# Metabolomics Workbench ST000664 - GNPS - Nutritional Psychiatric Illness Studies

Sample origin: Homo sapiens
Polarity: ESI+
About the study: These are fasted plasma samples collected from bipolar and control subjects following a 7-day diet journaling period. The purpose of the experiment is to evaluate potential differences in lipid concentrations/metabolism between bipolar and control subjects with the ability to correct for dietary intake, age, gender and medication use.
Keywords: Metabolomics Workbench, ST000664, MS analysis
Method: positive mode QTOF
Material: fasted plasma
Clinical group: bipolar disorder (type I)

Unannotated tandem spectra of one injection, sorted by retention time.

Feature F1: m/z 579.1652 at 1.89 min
BEGIN PEAKS
59.063 (28)
117.011 (120)
147.020 (12)
147.120 (14)
184.068 (8)
223.048 (9)
279.011 (19)
279.112 (54)
335.181 (62)
343.270 (16)
355.225 (73)
373.228 (19)
385.294 (280)
391.001 (23)
458.203 (73)
519.237 (97)
544.432 (7)
549.156 (280)
549.182 (42)
561.261 (28)
561.470 (21)
579.169 (999)
END PEAKS

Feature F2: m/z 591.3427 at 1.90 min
BEGIN PEAKS
59.063 (87)
195.030 (9)
195.041 (23)
199.143 (8)
279.222 (7)
292.229 (13)
427.019 (6)
471.323 (23)
494.394 (13)
531.336 (10)
533.349 (326)
555.447 (47)
573.444 (50)
589.440 (12)
591.345 (999)
END PEAKS

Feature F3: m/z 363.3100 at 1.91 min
BEGIN PEAKS
57.072 (52)
59.066 (192)
89.060 (367)
133.084 (154)
133.095 (79)
174.148 (30)
177.109 (91)
187.006 (93)
195.121 (913)
286.220 (154)
303.213 (999)
303.228 (501)
346.003 (423)
346.037 (42)
346.294 (127)
END PEAKS

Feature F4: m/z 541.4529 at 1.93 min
BEGIN PEAKS
59.065 (52)
104.108 (116)
133.086 (54)
184.071 (167)
185.072 (45)
195.036 (197)
222.138 (50)
238.188 (51)
238.998 (103)
281.237 (153)
281.253 (93)
299.255 (48)
319.193 (74)
319.212 (109)
327.205 (321)
328.204 (186)
393.162 (244)
411.174 (129)
437.164 (148)
438.203 (70)
439.155 (70)
445.202 (53)
469.406 (162)
481.170 (155)
481.186 (55)
488.408 (116)
504.339 (162)
505.428 (367)
506.429 (274)
522.344 (38)
523.361 (38)
523.434 (688)
523.461 (133)
524.415 (152)
524.442 (76)
541.446 (999)
END PEAKS

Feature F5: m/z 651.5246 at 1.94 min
BEGIN PEAKS
59.062 (141)
184.073 (12)
349.176 (24)
349.206 (25)
531.244 (7)
591.388 (10)
593.320 (18)
593.443 (11)
631.423 (11)
651.525 (999)
END PEAKS

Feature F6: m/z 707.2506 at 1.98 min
BEGIN PEAKS
146.875 (19)
184.072 (13)
195.035 (9)
232.981 (59)
324.908 (94)
342.912 (8)
366.942 (10)
426.285 (10)
427.010 (804)
445.024 (178)
513.205 (14)
513.226 (109)
513.364 (13)
616.342 (9)
645.287 (10)
690.361 (32)
690.400 (29)
707.249 (999)
END PEAKS

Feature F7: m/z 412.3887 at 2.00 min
BEGIN PEAKS
59.063 (813)
100.115 (99)
149.023 (84)
217.020 (430)
217.035 (63)
218.020 (479)
232.985 (151)
293.001 (140)
395.296 (34)
395.355 (68)
412.391 (999)
END PEAKS

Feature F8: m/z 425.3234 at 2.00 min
BEGIN PEAKS
89.061 (43)
133.090 (18)
134.090 (9)
239.148 (100)
240.160 (59)
305.221 (33)
305.236 (20)
365.220 (22)
407.337 (69)
408.343 (79)
425.323 (999)
END PEAKS

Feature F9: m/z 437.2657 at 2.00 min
BEGIN PEAKS
59.064 (171)
256.958 (63)
256.974 (70)
319.192 (999)
323.129 (16)
337.201 (157)
377.168 (236)
377.236 (160)
378.238 (68)
END PEAKS

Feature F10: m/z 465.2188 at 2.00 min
BEGIN PEAKS
59.064 (74)
95.084 (54)
119.079 (58)
119.088 (29)
129.067 (47)
131.086 (126)
145.100 (125)
147.042 (100)
165.045 (27)
167.062 (80)
197.066 (39)
197.075 (19)
220.124 (415)
221.131 (41)
223.149 (314)
223.172 (41)
225.078 (83)
235.147 (999)
236.157 (64)
237.162 (185)
237.177 (106)
281.107 (172)
313.136 (122)
331.149 (583)
447.353 (219)
448.359 (205)
465.213 (179)
END PEAKS

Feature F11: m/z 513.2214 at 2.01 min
BEGIN PEAKS
104.111 (8)
105.115 (29)
146.869 (14)
148.885 (9)
184.072 (104)
184.092 (16)
185.080 (129)
186.077 (54)
187.087 (26)
195.035 (120)
232.983 (191)
250.991 (18)
250.999 (75)
319.194 (186)
327.198 (21)
328.208 (14)
337.213 (14)
390.973 (23)
432.383 (24)
453.130 (33)
453.295 (24)
494.349 (25)
495.345 (72)
495.382 (8)
513.221 (999)
END PEAKS

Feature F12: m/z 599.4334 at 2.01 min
BEGIN PEAKS
59.063 (32)
195.038 (22)
217.016 (19)
221.076 (12)
237.077 (12)
297.249 (34)
319.030 (19)
319.195 (999)
322.260 (19)
337.207 (103)
435.174 (11)
455.127 (22)
539.183 (30)
END PEAKS

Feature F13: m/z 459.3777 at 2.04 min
BEGIN PEAKS
59.063 (525)
297.242 (130)
315.273 (60)
319.189 (60)
341.072 (47)
401.198 (143)
459.375 (999)
END PEAKS

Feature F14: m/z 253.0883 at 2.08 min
BEGIN PEAKS
59.063 (384)
88.937 (26)
114.953 (22)
116.968 (670)
134.978 (54)
152.989 (24)
195.036 (999)
253.089 (100)
END PEAKS

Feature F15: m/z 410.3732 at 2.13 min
BEGIN PEAKS
59.063 (463)
71.088 (15)
85.104 (5)
115.077 (7)
133.089 (8)
149.024 (134)
150.060 (6)
151.075 (11)
152.083 (8)
163.078 (9)
167.031 (18)
177.090 (8)
179.106 (6)
217.023 (11)
254.230 (5)
261.150 (18)
266.174 (13)
279.168 (7)
352.317 (29)
357.318 (6)
375.250 (8)
375.277 (7)
393.227 (27)
393.260 (7)
393.323 (7)
393.341 (11)
410.372 (999)
END PEAKS

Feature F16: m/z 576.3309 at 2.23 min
BEGIN PEAKS
119.086 (237)
133.064 (41)
157.098 (10)
171.115 (6)
199.111 (10)
235.148 (16)
237.165 (9)
243.097 (22)
247.142 (13)
263.125 (91)
307.110 (17)
397.203 (84)
411.178 (37)
531.272 (539)
574.454 (11)
576.330 (999)
END PEAKS

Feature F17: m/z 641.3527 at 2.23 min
BEGIN PEAKS
111.093 (884)
195.033 (10)
371.052 (41)
581.270 (154)
641.344 (999)
END PEAKS

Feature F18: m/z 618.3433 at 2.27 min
BEGIN PEAKS
88.078 (73)
119.086 (68)
133.065 (16)
135.084 (10)
235.151 (5)
237.170 (6)
243.101 (9)
263.124 (31)
307.119 (7)
339.244 (11)
397.201 (51)
411.177 (27)
424.176 (8)
455.343 (6)
531.273 (279)
533.324 (9)
533.353 (5)
558.450 (9)
576.445 (6)
600.456 (6)
618.338 (999)
END PEAKS

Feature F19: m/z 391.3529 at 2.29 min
BEGIN PEAKS
57.072 (16)
59.063 (688)
71.089 (30)
89.062 (19)
116.968 (48)
148.990 (119)
149.023 (999)
166.999 (49)
167.034 (139)
195.039 (135)
196.041 (28)
196.052 (14)
196.064 (14)
197.038 (101)
279.120 (26)
279.152 (60)
279.181 (69)
285.126 (17)
287.059 (81)
295.208 (18)
313.203 (45)
317.008 (27)
331.049 (107)
356.286 (123)
359.214 (19)
373.057 (30)
391.351 (876)
END PEAKS

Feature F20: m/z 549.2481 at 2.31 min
BEGIN PEAKS
119.086 (275)
120.089 (98)
133.065 (55)
134.068 (19)
232.982 (31)
236.152 (11)
263.128 (66)
264.131 (54)
293.004 (13)
307.117 (19)
308.120 (20)
355.282 (58)
397.200 (32)
398.205 (77)
411.178 (17)
412.184 (44)
489.223 (118)
507.233 (11)
531.268 (20)
532.276 (999)
END PEAKS

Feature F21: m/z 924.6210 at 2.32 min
BEGIN PEAKS
89.061 (11)
133.089 (37)
195.122 (342)
217.017 (157)
218.020 (13)
377.325 (737)
378.682 (11)
394.353 (999)
411.041 (351)
412.046 (175)
531.266 (58)
555.294 (14)
667.280 (54)
668.230 (67)
668.272 (126)
924.623 (119)
END PEAKS

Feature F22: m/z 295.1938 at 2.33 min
BEGIN PEAKS
56.966 (8)
82.977 (6)
116.968 (61)
134.980 (7)
147.049 (15)
151.148 (6)
152.989 (6)
153.053 (6)
195.034 (100)
195.057 (5)
196.038 (15)
197.083 (9)
201.040 (14)
221.119 (23)
222.124 (6)
225.113 (17)
237.084 (144)
237.156 (8)
277.187 (8)
295.194 (999)
END PEAKS

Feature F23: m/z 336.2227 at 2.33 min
BEGIN PEAKS
237.087 (22)
295.196 (999)
313.208 (119)
319.173 (13)
319.287 (19)
336.218 (109)
END PEAKS

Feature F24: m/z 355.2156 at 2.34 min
BEGIN PEAKS
56.967 (13)
98.973 (11)
263.242 (24)
294.998 (14)
295.195 (999)
296.195 (35)
313.202 (181)
314.213 (26)
END PEAKS

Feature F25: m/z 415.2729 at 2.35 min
BEGIN PEAKS
98.975 (11)
119.086 (36)
281.178 (11)
294.264 (17)
295.194 (999)
296.196 (25)
313.205 (191)
355.218 (220)
373.227 (34)
END PEAKS

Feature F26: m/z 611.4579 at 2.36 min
BEGIN PEAKS
279.229 (33)
280.232 (34)
280.244 (17)
281.183 (25)
294.264 (15)
295.012 (13)
295.194 (999)
296.200 (12)
296.257 (11)
313.207 (221)
331.214 (13)
354.228 (25)
355.218 (108)
373.220 (32)
403.354 (19)
404.357 (22)
490.233 (12)
491.230 (31)
540.456 (20)
551.225 (24)
551.263 (11)
551.432 (871)
558.456 (73)
569.443 (63)
576.468 (200)
593.478 (16)
594.479 (126)
611.452 (460)
END PEAKS

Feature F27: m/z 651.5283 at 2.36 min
BEGIN PEAKS
59.064 (110)
124.999 (26)
184.073 (575)
185.077 (112)
232.984 (30)
395.072 (61)
457.301 (40)
457.324 (35)
489.212 (38)
547.255 (42)
591.386 (25)
593.445 (66)
607.382 (36)
607.400 (78)
610.467 (22)
633.411 (27)
651.529 (999)
END PEAKS

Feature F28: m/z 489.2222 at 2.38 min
BEGIN PEAKS
116.967 (44)
146.878 (53)
148.889 (112)
166.899 (28)
172.929 (14)
195.034 (65)
232.981 (316)
237.085 (57)
250.990 (138)
294.997 (9)
295.191 (70)
319.198 (24)
432.083 (23)
445.327 (12)
489.225 (999)
END PEAKS

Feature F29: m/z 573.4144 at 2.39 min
BEGIN PEAKS
116.969 (84)
135.119 (39)
195.033 (460)
217.019 (16)
218.019 (49)
256.968 (54)
279.248 (56)
317.180 (139)
317.193 (20)
411.059 (68)
453.182 (999)
454.211 (24)
471.190 (224)
471.209 (48)
513.188 (50)
513.201 (139)
513.227 (50)
513.327 (151)
555.437 (105)
555.455 (26)
END PEAKS

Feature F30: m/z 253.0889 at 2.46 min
BEGIN PEAKS
59.063 (328)
88.939 (27)
114.952 (27)
116.968 (666)
134.978 (54)
152.989 (20)
195.036 (999)
253.088 (80)
END PEAKS

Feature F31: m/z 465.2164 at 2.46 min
BEGIN PEAKS
59.064 (83)
59.073 (29)
116.969 (40)
119.088 (61)
149.048 (106)
195.044 (35)
197.073 (34)
220.126 (414)
223.149 (212)
225.061 (93)
235.148 (859)
236.116 (38)
237.161 (57)
237.173 (57)
251.143 (217)
281.114 (219)
299.122 (22)
313.132 (22)
331.146 (999)
347.305 (185)
361.197 (118)
465.217 (282)
END PEAKS

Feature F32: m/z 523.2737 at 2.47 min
BEGIN PEAKS
59.062 (192)
125.002 (5)
184.078 (62)
195.037 (16)
223.147 (12)
223.166 (11)
229.198 (7)
235.145 (11)
329.159 (13)
329.325 (17)
331.139 (39)
403.210 (120)
463.218 (15)
463.242 (5)
481.225 (36)
505.345 (35)
505.406 (18)
505.437 (16)
506.349 (42)
523.269 (999)
END PEAKS

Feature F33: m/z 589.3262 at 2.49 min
BEGIN PEAKS
59.063 (136)
201.041 (8)
395.080 (6)
487.264 (6)
488.291 (6)
546.347 (22)
547.351 (10)
587.521 (6)
589.324 (999)
END PEAKS

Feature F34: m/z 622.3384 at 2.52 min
BEGIN PEAKS
86.102 (10)
104.107 (31)
136.929 (6)
149.019 (8)
162.948 (14)
184.074 (76)
323.224 (12)
399.323 (8)
428.309 (35)
447.213 (36)
459.211 (16)
459.233 (11)
503.245 (57)
506.293 (91)
506.321 (21)
524.377 (12)
562.238 (36)
562.325 (124)
604.303 (17)
622.337 (999)
END PEAKS

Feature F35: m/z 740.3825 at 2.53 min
BEGIN PEAKS
104.108 (30)
184.072 (18)
487.278 (262)
546.353 (999)
END PEAKS

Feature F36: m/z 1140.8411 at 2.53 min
BEGIN PEAKS
104.103 (19)
487.268 (58)
546.352 (999)
547.359 (31)
858.568 (23)
1140.824 (438)
END PEAKS

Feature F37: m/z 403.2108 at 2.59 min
BEGIN PEAKS
149.028 (14)
321.213 (125)
343.201 (98)
403.214 (999)
END PEAKS

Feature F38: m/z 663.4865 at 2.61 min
BEGIN PEAKS
184.070 (54)
320.164 (21)
321.210 (999)
322.212 (14)
339.220 (226)
380.251 (85)
381.237 (121)
381.254 (58)
495.278 (26)
603.464 (904)
663.492 (46)
END PEAKS

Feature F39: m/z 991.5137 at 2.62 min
BEGIN PEAKS
324.908 (37)
354.334 (47)
355.349 (55)
427.014 (385)
445.015 (23)
445.032 (44)
659.297 (96)
660.256 (32)
660.295 (249)
661.260 (32)
661.291 (92)
661.322 (11)
709.228 (72)
709.270 (999)
871.428 (49)
931.516 (25)
991.501 (91)
END PEAKS

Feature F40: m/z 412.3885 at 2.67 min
BEGIN PEAKS
59.063 (502)
59.084 (12)
100.116 (47)
133.067 (18)
148.888 (38)
149.023 (38)
214.186 (23)
217.016 (114)
218.021 (125)
232.981 (72)
292.025 (40)
293.006 (135)
352.038 (44)
353.272 (74)
412.388 (999)
END PEAKS
